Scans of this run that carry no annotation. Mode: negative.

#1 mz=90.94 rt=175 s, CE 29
59.98  1 / 88.91  2 / 90.76  999

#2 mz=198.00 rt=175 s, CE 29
180.90  999

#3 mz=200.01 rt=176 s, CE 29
182.09  551 / 182.93  999 / 183.98  42

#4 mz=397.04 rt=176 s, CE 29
197.84  999

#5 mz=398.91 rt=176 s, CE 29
197.92  999 / 198.93  586 / 199.86  425

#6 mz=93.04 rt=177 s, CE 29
91.74  30 / 92.76  999

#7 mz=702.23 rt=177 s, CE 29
487.25  290 / 488.24  48 / 519.21  446 / 520.29  75 / 582.36  53 / 608.39  62
626.29  758 / 627.35  179 / 640.33  69 / 652.22  32 / 658.34  61 / 670.28  999
671.28  221 / 684.22  393 / 685.26  96

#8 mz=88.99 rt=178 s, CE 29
87.94  106 / 88.83  999

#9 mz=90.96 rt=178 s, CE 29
90.12  163 / 90.82  999

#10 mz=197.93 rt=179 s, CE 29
180.79  999 / 181.98  94

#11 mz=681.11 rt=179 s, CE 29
357.16  93 / 519.04  999

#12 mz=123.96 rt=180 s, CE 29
61.79  999 / 79.61  643 / 91.83  44 / 92.89  46 / 103.89  113 / 104.84  429
123.77  510

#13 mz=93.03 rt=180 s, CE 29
73.98  2 / 92.73  999

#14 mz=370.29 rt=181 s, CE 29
121.85  39 / 135.90  160 / 149.85  134 / 153.94  93 / 164.02  38 / 166.05  63
179.98  446 / 181.87  37 / 192.03  78 / 193.23  67 / 193.85  457 / 194.87  47
210.03  59 / 223.93  224 / 253.81  999 / 255.09  77 / 325.95  136 / 327.26  35
351.28  32

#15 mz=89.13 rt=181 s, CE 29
58.98  1 / 74.90  5 / 88.81  999

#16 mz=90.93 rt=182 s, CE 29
71.01  1 / 78.01  1 / 90.67  999

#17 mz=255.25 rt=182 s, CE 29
167.76  72 / 211.00  87 / 212.10  249 / 237.04  72 / 240.06  999 / 241.06  110
255.13  568

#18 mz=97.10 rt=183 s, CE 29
52.65  36 / 96.79  999

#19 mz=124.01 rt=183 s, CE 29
59.78  46 / 60.81  50 / 61.68  999 / 79.60  710 / 90.80  56 / 91.89  59
92.95  36 / 103.90  148 / 104.93  135 / 106.06  54 / 123.83  461

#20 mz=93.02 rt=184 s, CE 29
72.91  2 / 73.94  2 / 92.77  999

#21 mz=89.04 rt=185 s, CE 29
87.99  99 / 88.73  999

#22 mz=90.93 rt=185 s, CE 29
70.90  3 / 90.74  999

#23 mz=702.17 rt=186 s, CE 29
487.15  337 / 488.33  41 / 519.24  282 / 520.24  44 / 608.37  36 / 626.32  999
627.27  180 / 658.35  52 / 670.22  739 / 671.29  208 / 684.26  370 / 685.34  81

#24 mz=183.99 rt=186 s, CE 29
68.81  128 / 88.84  734 / 89.96  153 / 90.83  162 / 91.96  89 / 92.88  115
114.11  95 / 115.97  161 / 119.82  255 / 120.89  307 / 122.98  104 / 123.87  101
132.09  96 / 132.97  77 / 134.84  86 / 136.91  88 / 138.87  549 / 139.77  308
140.97  299 / 145.32  88 / 146.05  169 / 147.03  315 / 153.02  142 / 154.91  369
163.88  100 / 164.90  918 / 165.89  999 / 166.99  80

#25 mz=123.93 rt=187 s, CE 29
59.87  62 / 61.77  999 / 79.60  837 / 91.79  61 / 92.74  73 / 94.85  38
103.75  134 / 104.88  245 / 123.78  599

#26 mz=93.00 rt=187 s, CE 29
73.88  4 / 92.77  999

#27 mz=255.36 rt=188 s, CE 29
113.78  32 / 152.81  999 / 154.18  81 / 154.93  248 / 179.06  31 / 180.96  37
183.79  35 / 191.86  114 / 193.04  37 / 194.15  44 / 206.82  337 / 208.82  147
209.91  210 / 210.89  240 / 211.93  150 / 221.54  55 / 223.95  36 / 224.95  84
229.07  30 / 232.34  102 / 236.08  90 / 236.99  305 / 238.34  191 / 239.05  116
240.89  39 / 255.31  553

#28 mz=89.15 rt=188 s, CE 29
88.69  999

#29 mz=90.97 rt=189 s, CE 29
60.96  1 / 72.89  1 / 76.88  1 / 90.82  999

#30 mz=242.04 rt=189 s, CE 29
224.84  999 / 225.89  38

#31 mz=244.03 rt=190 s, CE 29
226.10  109 / 226.95  999 / 227.88  58

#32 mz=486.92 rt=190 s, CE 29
225.04  58 / 227.10  39 / 241.96  999 / 243.24  203 / 243.89  800 / 368.04  32
378.12  69

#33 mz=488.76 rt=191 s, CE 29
227.00  37 / 242.01  569 / 243.11  362 / 243.99  999 / 244.96  285 / 379.14  34

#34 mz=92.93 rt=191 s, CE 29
90.96  1 / 92.80  999

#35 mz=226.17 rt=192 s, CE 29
180.95  999 / 181.94  429 / 183.04  43

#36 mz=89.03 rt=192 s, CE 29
87.95  107 / 88.85  999

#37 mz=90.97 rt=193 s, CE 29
75.92  1 / 90.71  999

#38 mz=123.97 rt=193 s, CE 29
60.77  43 / 61.84  999 / 78.98  156 / 79.74  534 / 80.85  54 / 90.87  121
91.77  42 / 92.95  89 / 93.94  30 / 94.79  31 / 96.82  44 / 103.83  132
104.96  404 / 123.76  579

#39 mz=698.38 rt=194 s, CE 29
666.28  999 / 667.36  375

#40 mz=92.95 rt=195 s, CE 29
73.94  2 / 92.83  999

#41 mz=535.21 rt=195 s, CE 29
373.14  743 / 503.16  999 / 504.24  196 / 517.34  59

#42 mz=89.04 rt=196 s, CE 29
87.95  82 / 88.83  999

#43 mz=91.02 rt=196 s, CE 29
58.91  2 / 90.78  999

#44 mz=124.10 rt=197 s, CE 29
59.85  69 / 61.79  999 / 78.75  56 / 79.64  817 / 90.88  41 / 91.99  40
103.82  40 / 104.90  277 / 105.83  43 / 123.75  457

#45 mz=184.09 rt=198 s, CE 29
88.86  610 / 89.93  182 / 90.99  141 / 91.86  143 / 92.96  129 / 114.76  162
115.97  158 / 120.13  158 / 120.96  253 / 121.76  86 / 123.88  136 / 131.95  100
132.95  197 / 136.86  106 / 138.95  407 / 139.83  307 / 140.92  418 / 145.14  260
146.00  312 / 147.01  349 / 152.86  240 / 153.84  165 / 155.01  286 / 155.90  96
163.95  190 / 164.90  962 / 165.93  999 / 166.84  197

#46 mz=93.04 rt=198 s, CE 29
72.95  2 / 74.92  1 / 92.80  999

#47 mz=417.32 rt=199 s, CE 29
124.95  75 / 148.88  36 / 172.92  749 / 174.04  79 / 186.91  909 / 188.02  88
247.01  906 / 248.16  81 / 261.10  999 / 262.08  101 / 399.27  64

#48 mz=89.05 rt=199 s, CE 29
75.98  1 / 88.85  999

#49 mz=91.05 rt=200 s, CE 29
59.89  2 / 72.87  1 / 88.87  3 / 90.81  999

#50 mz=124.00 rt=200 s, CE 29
61.11  80 / 61.79  999 / 79.51  875 / 90.93  55 / 91.86  84 / 92.88  50
104.07  148 / 104.98  178 / 105.97  54 / 123.76  470

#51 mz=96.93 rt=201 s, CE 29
52.70  25 / 96.70  999

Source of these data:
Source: Nicotiana tabacum
Material: leaf
Strain: White Burley
Method: LC-MS negative ion mode, Thermo LTQ
Project: M-CMV infected Nicotiana tabacum
Repository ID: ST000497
